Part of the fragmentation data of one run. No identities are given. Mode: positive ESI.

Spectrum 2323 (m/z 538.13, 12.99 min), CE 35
strong (>30%): 334.03 408.97
medium (5-30%): 231.10 306.12 317.00 520.06

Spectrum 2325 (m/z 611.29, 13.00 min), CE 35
strong (>30%): 397.19 398.23 399.19 449.16 450.20 579.21
medium (5-30%): 195.19 196.21 237.24 365.28 366.27 367.32 370.25 436.14 437.17 438.18 448.19 593.29

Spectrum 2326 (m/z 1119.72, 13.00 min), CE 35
strong (>30%): 999.81 1004.23 1099.27

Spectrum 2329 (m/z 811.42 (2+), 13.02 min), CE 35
strong (>30%): 680.38 736.76 737.46
medium (5-30%): 665.96 666.56 722.91 788.28 788.93 793.78 1065.47 1066.46 1164.45 1165.51 1166.52 1222.56
weak (<5%): 727.64 728.32 995.52

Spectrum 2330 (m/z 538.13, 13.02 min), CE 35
strong (>30%): 334.03 408.98
medium (5-30%): 231.22 306.12 317.08 520.06

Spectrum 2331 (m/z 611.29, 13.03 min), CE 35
strong (>30%): 397.22 398.22 399.22 449.20 450.23 579.38
medium (5-30%): 195.23 196.21 365.18 366.32 367.26 369.23 370.29 436.34 437.21 438.24 448.19 594.30

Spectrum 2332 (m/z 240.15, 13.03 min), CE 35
strong (>30%): 194.18 195.23
medium (5-30%): 165.36 176.12 199.12 208.70 212.22 222.15 223.08 231.19
weak (<5%): 97.22 134.26 151.36 159.22 167.85 181.15 187.15 209.41

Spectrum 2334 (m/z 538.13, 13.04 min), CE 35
strong (>30%): 334.04 409.03
medium (5-30%): 231.13 306.05 317.02 520.12

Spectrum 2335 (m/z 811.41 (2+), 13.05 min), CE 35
strong (>30%): 680.38 736.93
medium (5-30%): 666.42 722.75 728.13 738.00 788.45 793.65 1066.47 1164.58 1165.49 1222.45
weak (<5%): 723.51 802.03 995.48 1065.48 1166.55 1221.45

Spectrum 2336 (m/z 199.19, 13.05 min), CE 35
strong (>30%): 113.17 114.22 128.22 139.17 182.22
medium (5-30%): 60.26 72.38 89.26 131.23
weak (<5%): 86.26 97.35 156.20 158.20 181.36

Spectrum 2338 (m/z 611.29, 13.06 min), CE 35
strong (>30%): 397.22 398.20 399.18 449.17 450.15 579.28
medium (5-30%): 195.09 196.24 236.18 237.16 365.25 366.24 367.17 369.28 436.15 438.18 448.18 578.48

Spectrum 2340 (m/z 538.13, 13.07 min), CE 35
strong (>30%): 334.03 409.00
medium (5-30%): 231.07 306.05 317.09 520.22

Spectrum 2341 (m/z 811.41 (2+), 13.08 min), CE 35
strong (>30%): 680.34 736.72 737.49
medium (5-30%): 666.52 722.92 728.29 788.53 793.64 794.42 1065.41 1066.44 1164.59 1165.50 1221.76 1222.57
weak (<5%): 665.76 995.43 1166.58

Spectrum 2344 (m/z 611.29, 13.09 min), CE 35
strong (>30%): 397.23 398.22 399.24 449.25 450.30 579.34
medium (5-30%): 195.13 196.19 236.20 237.27 366.14 368.23 369.17 370.19 437.21 438.22 448.29 593.24

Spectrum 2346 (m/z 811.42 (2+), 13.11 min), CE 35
strong (>30%): 680.19 736.90
medium (5-30%): 666.27 680.98 722.78 788.54 793.54 1066.46 1164.55 1165.50 1222.55
weak (<5%): 667.12 723.56 727.98 737.90 1166.53 1221.40 1223.55

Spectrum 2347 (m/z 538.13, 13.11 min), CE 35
strong (>30%): 334.00 409.02
medium (5-30%): 231.10 306.05 317.09 520.23

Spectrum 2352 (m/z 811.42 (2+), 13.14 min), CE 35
strong (>30%): 680.51 736.97
medium (5-30%): 666.09 679.91 722.69 736.27 788.48 1065.45 1066.51 1164.62 1165.54 1166.52 1222.52
weak (<5%): 666.90 727.70 793.43 794.14 995.41

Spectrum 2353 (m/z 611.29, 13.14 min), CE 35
strong (>30%): 397.28 398.24 399.22 449.28 450.19 579.28
medium (5-30%): 195.13 196.17 236.23 366.33 367.31 368.38 369.17 436.27 437.33 438.27 448.21 593.29

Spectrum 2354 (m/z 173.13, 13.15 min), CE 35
strong (>30%): 132.18 155.12
medium (5-30%): 59.39 69.29 81.34 99.23 117.31 129.23 130.25 131.24 144.60 145.27 156.14
weak (<5%): 90.21 127.28 141.10 152.10 164.25

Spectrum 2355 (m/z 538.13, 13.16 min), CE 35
strong (>30%): 334.02 408.99
medium (5-30%): 231.16 306.06 317.14 520.07

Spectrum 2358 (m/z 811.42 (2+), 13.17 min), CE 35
strong (>30%): 680.20 736.74
medium (5-30%): 666.54 680.86 723.09 728.05 737.47 788.28 788.93 793.23 793.95 1066.40 1164.45 1165.49 1222.56
weak (<5%): 722.35 1065.42 1166.47

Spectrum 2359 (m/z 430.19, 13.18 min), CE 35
strong (>30%): 182.16 215.12 232.32 233.03 250.89 280.54 393.96 394.71 412.02 412.78
medium (5-30%): 173.20 185.21 249.92 258.75 262.58 294.47 295.20 392.93

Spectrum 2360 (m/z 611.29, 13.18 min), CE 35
strong (>30%): 397.21 398.24 399.24 449.28 450.20 579.31
medium (5-30%): 195.30 236.27 366.19 367.33 368.36 369.27 370.25 437.03 438.11 448.30 578.31 593.25

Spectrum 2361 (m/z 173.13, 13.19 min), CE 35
strong (>30%): 69.24 99.15 132.19 155.07 156.26
medium (5-30%): 59.35 81.29 117.28 126.96 128.51 130.47 131.24 143.19 145.17 150.08 152.57 161.44 164.19

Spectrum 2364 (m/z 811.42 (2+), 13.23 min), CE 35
strong (>30%): 680.21 736.72 737.37
medium (5-30%): 666.18 680.94 722.83 723.53 738.02 788.51 793.54 1065.49 1066.44 1164.34 1165.51 1166.65 1222.54
weak (<5%): 728.54 794.59

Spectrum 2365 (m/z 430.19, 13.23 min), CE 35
strong (>30%): 215.11 233.03 250.99 280.73 393.85 394.67 412.55
medium (5-30%): 173.25 182.29 185.20 231.99 250.34 258.29 259.12 262.75 294.76 411.48 420.71

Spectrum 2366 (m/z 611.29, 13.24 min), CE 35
strong (>30%): 397.22 398.22 399.30 449.27 450.18 579.35
medium (5-30%): 195.07 196.17 365.13 366.22 367.26 369.22 370.18 437.08 438.21 448.14 578.53 593.25

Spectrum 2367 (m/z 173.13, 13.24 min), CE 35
strong (>30%): 69.26 99.28 132.19
medium (5-30%): 81.30 130.21 131.29 145.20 150.20 152.44 155.12 156.22 161.33 164.17
weak (<5%): 59.34 75.33 117.19 127.03 128.29

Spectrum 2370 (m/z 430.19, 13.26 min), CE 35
strong (>30%): 215.11 232.47 233.13 250.82 280.91 394.20 394.84 412.48
medium (5-30%): 173.18 185.13 245.25 250.04 280.21 283.03 294.90 393.27 411.56 420.84

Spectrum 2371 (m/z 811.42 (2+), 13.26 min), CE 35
strong (>30%): 680.49 736.95
medium (5-30%): 666.18 679.76 722.78 728.02 788.54 793.60 1066.47 1164.65 1165.53 1222.56
weak (<5%): 667.03 723.43 995.47 1065.46 1166.54 1223.61

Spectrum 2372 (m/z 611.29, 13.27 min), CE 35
strong (>30%): 397.22 398.23 399.28 449.19 450.22 579.38
medium (5-30%): 195.16 196.25 236.21 366.13 367.17 368.20 369.22 370.27 437.13 438.23 448.18 578.47

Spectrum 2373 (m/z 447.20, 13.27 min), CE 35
strong (>30%): 195.17 340.14 358.13 429.14
medium (5-30%): 193.22 221.01 310.08
weak (<5%): 150.17 167.27 178.14

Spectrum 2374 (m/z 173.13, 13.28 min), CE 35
strong (>30%): 69.27 99.28 132.12 152.50
medium (5-30%): 59.33 81.26 117.33 127.24 128.32 131.32 145.34 150.17 155.18 156.30 161.21 164.15
weak (<5%): 57.40 115.33

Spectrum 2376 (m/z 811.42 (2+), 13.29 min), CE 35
strong (>30%): 680.21 736.91
medium (5-30%): 666.28 681.00 722.79 728.20 788.58 794.03 1066.49 1164.49 1165.56
weak (<5%): 666.90 723.50 737.88 793.27 801.99 1065.39 1222.59

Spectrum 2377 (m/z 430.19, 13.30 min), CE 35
strong (>30%): 215.05 232.48 233.13 250.10 250.90 280.71 294.99 393.90 394.72 412.49
medium (5-30%): 173.18 185.16 208.40 251.83 258.74 279.70 411.72 420.80

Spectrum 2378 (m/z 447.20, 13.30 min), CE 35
strong (>30%): 195.12 340.17 358.11 429.13
medium (5-30%): 221.06 310.04
weak (<5%): 136.19 150.22 167.16 178.18 193.19

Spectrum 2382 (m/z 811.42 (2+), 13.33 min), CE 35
strong (>30%): 680.45 736.82
medium (5-30%): 666.18 679.80 722.73 728.14 737.54 788.27 789.00 793.49 1065.43 1066.44 1164.47 1165.51 1166.47 1222.65
weak (<5%): 666.94 1221.85

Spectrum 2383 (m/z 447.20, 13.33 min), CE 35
strong (>30%): 195.13 340.15 358.14 429.19
medium (5-30%): 193.16 220.97 310.09
weak (<5%): 136.21 150.13 167.24 178.21

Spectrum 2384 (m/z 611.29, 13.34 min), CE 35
strong (>30%): 398.22 399.24 449.16 450.17 579.32
medium (5-30%): 195.13 196.20 365.28 366.28 367.24 369.20 370.27 397.21 437.47 438.28 448.18 578.28 593.28

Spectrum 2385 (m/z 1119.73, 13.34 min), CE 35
strong (>30%): 668.31 870.64 887.56 920.48 1012.66 1031.58 1053.45
medium (5-30%): 553.87

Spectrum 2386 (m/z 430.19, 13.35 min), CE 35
strong (>30%): 215.21 232.88 250.96 283.13 329.67 365.32 391.60 394.63 412.00 421.73
medium (5-30%): 279.92 280.70 364.23 386.21 393.72 399.68 404.69 412.75

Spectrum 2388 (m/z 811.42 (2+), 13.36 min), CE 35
strong (>30%): 680.22 736.88
medium (5-30%): 666.21 666.90 681.09 722.99 728.09 788.29 789.09 793.77 1066.64 1164.55 1165.46 1222.52
weak (<5%): 737.92 801.95 1065.52 1166.54

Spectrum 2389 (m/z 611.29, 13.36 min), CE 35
strong (>30%): 397.24 398.24 399.21 449.19 450.22 579.24
medium (5-30%): 195.12 196.12 365.20 366.18 367.24 368.20 369.24 370.28 436.19 437.27 438.29 448.20

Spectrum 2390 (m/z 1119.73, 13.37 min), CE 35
strong (>30%): 552.34 834.91 887.62

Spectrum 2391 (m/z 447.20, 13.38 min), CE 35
strong (>30%): 195.17 340.15 358.23 429.22
medium (5-30%): 178.22 193.18 221.08 310.17 315.06 357.61
weak (<5%): 150.15 167.22 297.08 401.82 406.03 412.54 424.92 438.01

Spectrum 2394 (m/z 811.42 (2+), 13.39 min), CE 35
strong (>30%): 680.43 736.88
medium (5-30%): 666.44 722.73 788.30 789.08 793.64 1066.46 1164.48 1165.51 1222.49
weak (<5%): 723.50 727.75 728.54 995.61 1065.54 1067.48 1166.56

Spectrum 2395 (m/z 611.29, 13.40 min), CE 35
strong (>30%): 397.28 398.24 399.22 449.26 450.18 579.24
medium (5-30%): 195.24 196.11 236.25 366.26 367.26 368.38 369.45 370.27 437.18 438.23 448.15 578.33

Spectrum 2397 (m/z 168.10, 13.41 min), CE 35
strong (>30%): 151.20

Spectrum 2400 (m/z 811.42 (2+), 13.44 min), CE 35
strong (>30%): 680.20 736.75 737.43
medium (5-30%): 666.18 680.91 722.91 788.34 789.09 793.65 1066.41 1164.48 1165.50 1166.66 1222.42
weak (<5%): 667.10 727.78 728.42 995.47

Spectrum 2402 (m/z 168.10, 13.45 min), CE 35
strong (>30%): 151.17

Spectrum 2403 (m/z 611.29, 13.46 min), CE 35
strong (>30%): 397.27 398.23 399.31 449.16 450.23 579.23
medium (5-30%): 195.11 196.15 236.15 237.20 366.25 367.13 369.23 370.25 437.16 438.23 448.19 593.21

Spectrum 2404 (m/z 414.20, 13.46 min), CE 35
strong (>30%): 199.05 217.04 295.12 345.92 396.13 396.98
medium (5-30%): 168.20 226.30 228.90 246.20 247.06 258.12 258.78 264.95 294.38 361.04 378.97 404.62

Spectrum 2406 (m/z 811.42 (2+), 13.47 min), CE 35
strong (>30%): 680.22 736.41 737.05
medium (5-30%): 308.15 666.13 680.98 722.73 728.02 788.28 788.93 793.32 794.01 1065.44 1066.45 1164.57 1165.50 1166.51 1222.55

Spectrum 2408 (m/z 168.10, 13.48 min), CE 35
strong (>30%): 151.18

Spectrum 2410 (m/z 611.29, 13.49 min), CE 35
strong (>30%): 397.18 398.20 399.22 449.17 450.13 579.22
medium (5-30%): 195.20 196.08 197.18 237.15 366.23 367.19 369.26 370.26 436.48 437.24 438.22 448.17

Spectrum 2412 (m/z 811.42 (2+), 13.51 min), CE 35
strong (>30%): 680.23 736.68 737.35
medium (5-30%): 666.39 680.98 722.76 723.44 728.13 788.35 789.04 793.30 794.01 1066.52 1164.56 1165.55 1166.58 1222.57
weak (<5%): 1065.28

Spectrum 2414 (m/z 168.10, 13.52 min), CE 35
strong (>30%): 151.16

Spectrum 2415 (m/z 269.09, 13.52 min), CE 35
strong (>30%): 153.20 251.23
medium (5-30%): 209.30 211.23 213.26 223.15 227.22 233.04 240.95 245.58 250.44 252.20 253.99 259.71
weak (<5%): 135.23 199.13 212.18 260.83

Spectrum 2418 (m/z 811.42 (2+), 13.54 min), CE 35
strong (>30%): 680.21 736.76 737.46
medium (5-30%): 666.24 667.04 680.99 722.92 727.92 788.23 788.99 793.64 1066.42 1164.52 1165.50 1166.47 1222.54
weak (<5%): 995.45 1065.46

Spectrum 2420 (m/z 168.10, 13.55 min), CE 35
strong (>30%): 151.16

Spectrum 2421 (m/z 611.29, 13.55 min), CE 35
strong (>30%): 397.26 398.27 399.34 449.25 450.21 579.46
medium (5-30%): 195.23 196.11 236.25 365.46 366.52 367.31 369.35 370.25 437.15 438.23 448.19 578.69

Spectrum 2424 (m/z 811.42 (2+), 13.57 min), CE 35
strong (>30%): 680.20 736.78 737.56
medium (5-30%): 665.76 666.50 681.01 722.79 728.51 788.47 793.61 1066.50 1164.48 1165.53 1166.43 1222.59
weak (<5%): 723.55 1065.56 1221.52

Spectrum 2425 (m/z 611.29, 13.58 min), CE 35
strong (>30%): 397.25 398.21 399.29 448.33 449.27 450.19 579.31
medium (5-30%): 195.23 196.12 365.18 366.26 367.17 368.32 369.12 370.21 437.16 438.23 593.31

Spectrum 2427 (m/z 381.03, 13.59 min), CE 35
strong (>30%): 312.07 312.97
weak (<5%): 213.19

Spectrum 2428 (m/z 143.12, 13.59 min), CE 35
strong (>30%): 125.24
medium (5-30%): 102.12 122.53
weak (<5%): 97.24

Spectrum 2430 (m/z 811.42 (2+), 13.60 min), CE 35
strong (>30%): 680.22 736.91
medium (5-30%): 666.23 680.93 722.76 728.02 788.34 789.04 793.45 1066.48 1164.41 1165.54 1222.57
weak (<5%): 723.54 737.93 794.34 1065.55 1221.60

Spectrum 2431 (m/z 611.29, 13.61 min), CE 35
strong (>30%): 397.16 398.25 399.21 449.15 450.23 579.27
medium (5-30%): 195.20 196.21 236.10 366.18 367.18 369.18 370.14 436.28 437.20 438.15 448.09 578.46

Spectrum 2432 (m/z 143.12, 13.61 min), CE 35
strong (>30%): 125.15
medium (5-30%): 102.13 122.35
weak (<5%): 97.23 115.19

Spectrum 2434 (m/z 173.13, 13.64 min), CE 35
strong (>30%): 150.19
medium (5-30%): 132.25 155.18 156.25
weak (<5%): 127.15 131.26 145.12 164.21

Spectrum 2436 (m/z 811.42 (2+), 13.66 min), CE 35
strong (>30%): 680.20 736.75
medium (5-30%): 666.19 666.90 680.91 723.02 737.48 788.44 793.25 794.06 1065.46 1066.45 1164.61 1165.55 1166.53 1222.56
weak (<5%): 727.78 994.49

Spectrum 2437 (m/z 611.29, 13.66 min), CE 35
strong (>30%): 397.24 398.26 399.26 449.23 450.29 579.30
medium (5-30%): 195.13 196.12 236.24 237.20 366.23 367.23 369.21 370.24 437.11 438.27 448.36 578.67

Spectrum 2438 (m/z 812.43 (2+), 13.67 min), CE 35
strong (>30%): 680.42 681.27 737.06 737.96
medium (5-30%): 667.11 681.94 723.06 723.85 789.44 794.71 1165.54 1166.46 1167.52 1223.58 1224.58
weak (<5%): 729.35 1066.48 1067.55

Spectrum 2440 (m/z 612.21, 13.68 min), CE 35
strong (>30%): 397.29 398.24 399.25 449.19 450.25 451.25
medium (5-30%): 195.12 339.13 367.21 369.62 400.26 436.31 438.25 439.26 448.29 579.35 580.32 594.26

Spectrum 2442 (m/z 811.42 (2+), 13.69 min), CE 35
strong (>30%): 680.24 736.74
medium (5-30%): 666.63 680.95 722.81 737.45 788.40 793.57 1065.47 1066.51 1164.67 1165.50 1166.55 1222.53
weak (<5%): 665.99 723.61 727.81 995.36

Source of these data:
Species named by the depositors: Spinacia oleracea
Acquired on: LTQ-FT (Thermo Fisher Scientific)
Sample: tissue: leaf; organism: Spinacia oleracea; cultivar: Kurohaminstarland
Dataset: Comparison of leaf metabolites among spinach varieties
